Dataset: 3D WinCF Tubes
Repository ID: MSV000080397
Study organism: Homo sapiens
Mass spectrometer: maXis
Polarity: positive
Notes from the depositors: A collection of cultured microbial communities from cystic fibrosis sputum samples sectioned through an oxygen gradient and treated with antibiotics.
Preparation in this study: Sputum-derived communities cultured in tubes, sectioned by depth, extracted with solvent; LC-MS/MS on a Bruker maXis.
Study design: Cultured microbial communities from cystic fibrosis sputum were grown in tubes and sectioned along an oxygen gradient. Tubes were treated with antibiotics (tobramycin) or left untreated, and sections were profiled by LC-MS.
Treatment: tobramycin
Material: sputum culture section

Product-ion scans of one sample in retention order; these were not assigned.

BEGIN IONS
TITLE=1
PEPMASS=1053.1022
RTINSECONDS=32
112.890 5
133.102 7
138.087 8
204.044 5
220.035 5
234.082 7
247.912 7
268.101 7
584.762 10
740.784 7
808.785 8
922.005 100
923.011 22
924.023 7
963.161 8
1033.002 7
END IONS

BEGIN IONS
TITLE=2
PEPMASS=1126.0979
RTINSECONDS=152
118.067 16
144.074 14
146.056 11
147.113 13
188.067 56
188.121 16
189.070 13
204.901 12
205.095 100
205.131 11
206.097 23
207.098 14
243.057 17
249.056 11
394.122 10
443.917 11
518.067 11
625.062 11
664.033 14
674.126 10
685.055 15
911.450 15
922.005 19
922.163 11
923.069 11
926.212 13
987.191 11
1038.005 10
END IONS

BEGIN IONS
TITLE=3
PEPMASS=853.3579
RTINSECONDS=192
83.054 11
168.066 12
188.103 13
189.093 10
217.080 11
226.115 10
242.110 11
251.147 10
275.073 9
297.180 9
336.129 11
353.218 9
353.853 11
407.192 100
408.202 20
429.167 14
447.171 13
482.207 10
491.325 12
536.234 14
569.285 9
616.347 10
672.415 9
688.278 11
688.724 10
807.989 9
850.382 12
853.361 20
END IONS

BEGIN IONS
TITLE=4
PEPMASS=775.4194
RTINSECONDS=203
110.073 19
169.096 19
173.124 23
189.087 27
202.124 22
215.140 21
256.129 39
294.101 16
304.147 76
304.205 22
313.184 26
314.205 30
325.148 19
340.164 18
341.187 37
343.163 27
357.178 29
361.172 58
383.201 16
415.256 24
416.256 19
462.224 100
463.215 29
575.296 17
576.307 22
716.836 17
757.414 17
775.418 48
END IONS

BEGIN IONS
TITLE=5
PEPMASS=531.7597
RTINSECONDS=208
101.067 8
118.078 7
136.071 10
159.094 12
187.104 13
197.129 10
202.124 9
203.100 100
204.103 19
211.142 20
217.113 9
219.132 19
226.116 12
228.131 15
244.126 10
273.123 11
284.207 8
290.136 34
291.094 7
291.138 8
292.123 9
298.173 13
347.677 7
400.179 17
478.225 7
486.244 8
497.131 7
500.271 20
END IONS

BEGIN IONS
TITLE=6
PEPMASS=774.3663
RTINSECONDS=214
74.107 15
90.081 14
101.065 15
203.100 100
211.139 21
217.115 19
258.899 14
270.180 14
272.120 18
277.117 14
280.167 21
290.134 60
298.176 67
298.207 19
299.171 16
372.157 62
384.151 15
411.223 20
443.219 20
457.323 16
485.243 16
500.270 42
544.282 14
554.254 39
572.271 42
573.283 30
770.405 15
771.401 25
END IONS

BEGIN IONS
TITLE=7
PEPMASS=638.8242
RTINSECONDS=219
101.062 17
129.098 15
136.069 25
146.083 16
155.077 25
156.085 19
185.091 19
187.126 16
187.143 22
203.101 100
204.099 16
215.141 27
229.157 23
288.084 17
290.136 63
297.101 15
299.174 21
303.127 16
304.104 16
326.134 17
350.157 15
413.211 15
424.148 15
476.282 16
482.279 17
500.265 24
501.267 17
596.274 22
END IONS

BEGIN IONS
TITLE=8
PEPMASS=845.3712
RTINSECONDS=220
118.082 16
129.061 22
137.073 16
157.152 17
168.066 16
199.180 15
213.082 24
215.110 16
245.115 15
338.136 15
341.143 65
416.308 15
424.187 18
441.212 16
443.185 15
470.187 46
541.228 15
551.256 18
614.290 15
635.267 100
636.266 24
637.272 16
680.283 27
762.491 16
801.353 16
819.438 16
821.339 17
843.378 17
END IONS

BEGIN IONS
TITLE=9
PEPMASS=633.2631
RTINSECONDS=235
86.091 23
129.097 20
173.129 22
187.102 21
187.143 28
203.062 22
215.142 25
227.102 43
241.028 20
244.086 32
249.097 18
276.119 19
286.104 47
287.105 31
304.111 93
305.117 26
353.180 19
363.149 19
371.190 21
399.189 37
400.184 19
413.195 28
417.194 36
418.199 35
524.166 100
525.165 43
526.155 22
602.281 21
END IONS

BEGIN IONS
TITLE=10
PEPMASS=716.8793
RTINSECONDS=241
116.063 15
161.087 15
166.090 15
190.136 18
203.100 100
204.105 19
218.746 16
229.152 29
272.123 21
310.201 16
314.117 18
315.162 28
329.163 18
398.717 20
399.233 21
413.373 16
473.245 29
486.236 19
497.184 16
501.239 41
521.266 16
539.285 17
545.299 31
550.022 15
583.346 19
600.315 25
714.373 21
715.264 19
END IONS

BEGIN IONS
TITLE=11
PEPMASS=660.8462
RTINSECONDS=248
120.076 71
187.106 77
211.137 40
213.162 43
219.135 100
221.093 43
233.156 50
238.121 41
254.149 41
265.151 60
272.160 44
286.139 91
289.155 54
308.195 45
334.172 48
357.210 53
369.710 41
385.204 51
412.186 68
417.181 50
429.174 69
429.207 68
431.186 49
433.210 40
498.296 79
515.699 40
532.279 54
592.303 54
END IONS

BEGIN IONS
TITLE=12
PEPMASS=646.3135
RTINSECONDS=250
101.071 12
115.080 12
120.074 18
145.095 11
159.069 19
182.078 38
213.080 12
218.079 11
238.123 18
239.143 12
253.116 32
300.158 32
301.157 20
304.115 12
314.194 13
335.167 14
356.149 11
369.266 14
401.166 13
413.243 13
483.246 12
489.150 11
518.248 11
534.252 100
535.260 17
599.243 11
617.284 12
644.297 11
END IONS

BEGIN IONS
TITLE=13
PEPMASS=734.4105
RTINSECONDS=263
118.094 20
129.095 17
129.113 16
171.113 16
172.071 18
173.127 17
177.101 19
187.101 18
211.034 19
215.141 36
229.154 29
269.109 20
277.108 28
307.188 17
311.130 17
321.125 27
348.089 16
405.205 33
432.211 17
433.209 25
434.211 23
488.698 19
518.304 23
544.174 17
546.294 29
573.247 18
640.324 18
734.409 100
END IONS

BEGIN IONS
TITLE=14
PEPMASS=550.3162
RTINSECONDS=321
86.102 12
104.100 11
111.099 11
115.954 10
126.052 12
131.883 11
131.993 10
132.086 13
142.943 11
153.124 12
156.070 10
171.113 10
184.071 100
185.067 10
186.071 11
202.123 12
209.126 15
223.182 11
280.190 11
305.823 10
312.948 11
321.164 10
328.764 14
368.274 10
386.113 12
439.189 11
531.688 11
543.357 10
END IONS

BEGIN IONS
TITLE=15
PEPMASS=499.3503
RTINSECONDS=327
60.089 12
84.075 11
86.091 13
104.100 21
106.056 10
140.067 18
147.084 12
167.963 11
184.070 100
185.078 11
186.077 13
203.141 13
213.156 11
220.128 12
225.093 10
244.961 12
251.037 10
277.051 11
280.097 15
305.952 10
316.291 13
350.143 10
355.238 12
359.213 15
360.428 10
379.165 14
411.250 12
440.937 12
END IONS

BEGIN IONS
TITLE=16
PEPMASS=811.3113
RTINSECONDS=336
105.067 5
120.081 4
138.058 4
156.078 4
229.077 4
244.227 3
245.076 4
278.960 3
302.678 4
343.177 5
370.953 3
371.141 3
409.160 9
410.710 3
411.162 5
425.025 4
425.136 100
425.228 4
426.141 28
426.199 5
427.138 18
428.136 6
458.523 4
459.200 3
522.975 4
527.366 4
546.997 5
607.555 4
END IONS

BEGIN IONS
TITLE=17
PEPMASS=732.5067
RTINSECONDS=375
64.051 6
117.087 6
118.872 8
119.079 8
123.115 6
184.069 7
185.091 6
221.883 9
233.178 6
245.939 7
259.241 6
265.245 9
266.249 7
282.281 12
300.288 12
301.286 11
317.179 8
318.298 100
319.304 20
321.285 6
368.953 7
382.777 7
385.188 7
401.748 8
437.190 23
438.196 8
511.097 6
655.970 6
END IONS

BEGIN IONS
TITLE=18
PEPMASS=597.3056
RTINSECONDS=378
55.046 16
95.077 14
98.088 17
113.092 16
119.078 15
135.119 17
155.009 36
164.036 15
165.051 15
167.039 15
184.129 17
184.164 14
188.140 17
211.895 20
213.031 17
220.015 18
227.119 18
263.228 13
311.140 17
317.064 15
337.272 100
338.269 29
369.270 14
392.006 17
425.295 19
437.200 20
481.242 14
493.135 15
END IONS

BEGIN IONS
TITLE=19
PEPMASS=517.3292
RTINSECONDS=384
86.085 12
103.120 13
104.106 13
128.096 15
133.105 10
169.024 11
176.060 12
184.071 100
185.075 17
185.979 13
187.101 10
202.103 13
204.126 10
212.868 12
267.116 10
299.250 14
337.274 25
339.260 10
349.210 14
362.245 11
364.018 11
373.189 12
374.169 13
374.954 10
397.124 11
410.892 14
417.189 11
461.230 11
END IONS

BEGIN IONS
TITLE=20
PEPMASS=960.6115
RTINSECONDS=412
192.225 6
265.148 7
274.268 6
308.287 10
339.134 6
339.288 34
339.357 7
340.289 19
419.254 9
438.219 6
462.301 10
463.295 6
464.300 8
464.668 6
480.308 100
480.379 7
481.311 40
481.395 6
482.321 16
482.355 24
483.364 13
484.364 7
502.285 6
504.344 7
518.316 9
522.374 6
562.294 6
860.535 6
END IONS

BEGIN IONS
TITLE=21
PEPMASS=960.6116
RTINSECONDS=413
104.102 39
166.059 12
170.054 12
244.103 13
309.292 12
330.334 15
339.288 46
340.290 17
442.257 12
461.260 12
462.309 16
463.320 12
480.307 100
481.309 33
482.362 90
483.366 27
484.364 14
486.262 14
504.324 12
505.345 22
506.339 12
519.331 13
522.354 29
523.354 36
544.343 32
545.338 17
546.343 13
678.366 15
END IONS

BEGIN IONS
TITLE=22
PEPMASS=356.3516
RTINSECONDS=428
91.041 8
99.058 10
102.083 9
106.082 19
120.076 7
121.059 7
123.110 7
124.083 9
124.994 9
125.085 12
126.050 7
144.131 12
150.086 11
160.134 12
161.094 10
167.024 6
184.070 9
219.017 6
234.792 6
273.138 9
283.153 7
283.266 8
294.333 6
312.321 9
313.346 12
338.344 14
339.344 7
356.352 100
END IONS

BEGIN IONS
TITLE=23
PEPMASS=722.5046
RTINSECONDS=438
98.980 17
121.065 16
127.005 16
133.081 27
163.107 15
165.091 26
183.806 21
184.069 100
185.073 23
189.077 14
209.111 14
265.277 15
272.251 17
290.224 16
291.226 29
302.202 14
333.147 15
354.141 14
354.729 17
398.816 15
415.230 16
471.343 15
482.407 15
526.275 15
527.293 15
533.289 15
542.490 26
719.487 15
END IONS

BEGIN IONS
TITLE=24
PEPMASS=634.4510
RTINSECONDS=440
62.092 11
87.041 13
89.054 24
124.995 12
133.083 32
134.084 14
149.092 17
177.112 11
179.069 12
180.097 11
184.070 100
197.028 12
207.998 12
209.120 11
219.205 12
225.206 11
247.207 40
261.220 11
279.053 12
291.229 41
293.242 12
343.203 11
351.255 13
427.249 15
465.238 11
477.220 13
489.286 13
505.328 15
END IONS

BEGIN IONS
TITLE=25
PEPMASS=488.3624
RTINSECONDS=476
115.084 11
133.093 11
135.078 12
152.082 9
180.100 10
184.072 11
185.072 8
193.078 15
220.036 10
227.167 8
237.238 10
239.235 10
252.143 11
272.307 10
310.817 10
318.157 12
334.040 10
340.982 12
346.233 12
353.169 8
380.326 13
399.130 10
399.332 10
414.299 9
443.005 11
447.285 9
479.033 12
488.363 100
END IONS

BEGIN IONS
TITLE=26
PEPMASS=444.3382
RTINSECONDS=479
83.079 12
102.089 11
104.099 9
108.074 9
109.091 11
115.997 9
134.017 9
149.019 11
158.113 9
168.032 10
174.090 12
176.071 13
183.114 10
184.069 16
184.119 12
191.111 13
197.132 12
228.226 10
237.943 9
261.130 29
267.178 9
321.295 10
326.210 10
335.174 14
366.381 9
389.256 9
410.408 11
444.338 100
END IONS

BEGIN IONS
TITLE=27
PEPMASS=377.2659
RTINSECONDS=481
123.112 22
132.102 19
133.077 16
139.121 24
143.080 19
148.079 14
181.046 19
182.080 100
183.047 16
194.094 20
195.090 67
195.135 17
196.097 20
199.107 26
209.109 17
224.109 19
231.142 18
232.074 25
234.204 17
237.122 27
264.270 16
265.160 20
297.283 22
310.218 22
310.993 19
336.201 20
343.217 21
377.266 29
END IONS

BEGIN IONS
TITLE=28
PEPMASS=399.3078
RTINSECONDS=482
110.100 15
116.067 12
121.058 10
125.096 9
130.053 13
176.060 9
202.120 9
207.190 11
216.143 10
227.143 10
244.174 8
251.169 9
252.165 9
254.139 9
255.122 11
256.200 10
269.069 9
283.249 10
284.264 10
292.290 11
293.164 13
301.289 11
311.298 10
328.248 8
335.382 8
347.025 10
356.307 10
399.305 100
END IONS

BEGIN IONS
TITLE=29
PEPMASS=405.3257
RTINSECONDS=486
96.072 10
109.095 8
136.073 11
140.063 10
147.115 9
149.017 11
162.016 9
172.786 8
178.100 11
182.082 15
183.098 9
184.070 26
186.071 10
195.093 11
209.109 10
210.105 9
219.076 8
247.231 10
248.097 9
250.093 11
252.169 10
262.252 10
264.267 13
265.271 10
269.250 9
276.205 9
320.302 12
405.326 100
END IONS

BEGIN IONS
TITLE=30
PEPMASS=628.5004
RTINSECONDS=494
89.054 72
118.086 16
127.072 17
133.082 100
135.085 15
151.067 16
157.099 16
171.095 16
173.019 15
175.091 16
177.108 79
178.116 17
221.134 22
265.162 22
283.178 14
290.109 18
301.279 17
341.306 17
360.118 15
415.253 18
415.307 17
415.790 19
416.255 23
421.337 15
441.412 28
483.308 15
484.239 20
614.468 17
END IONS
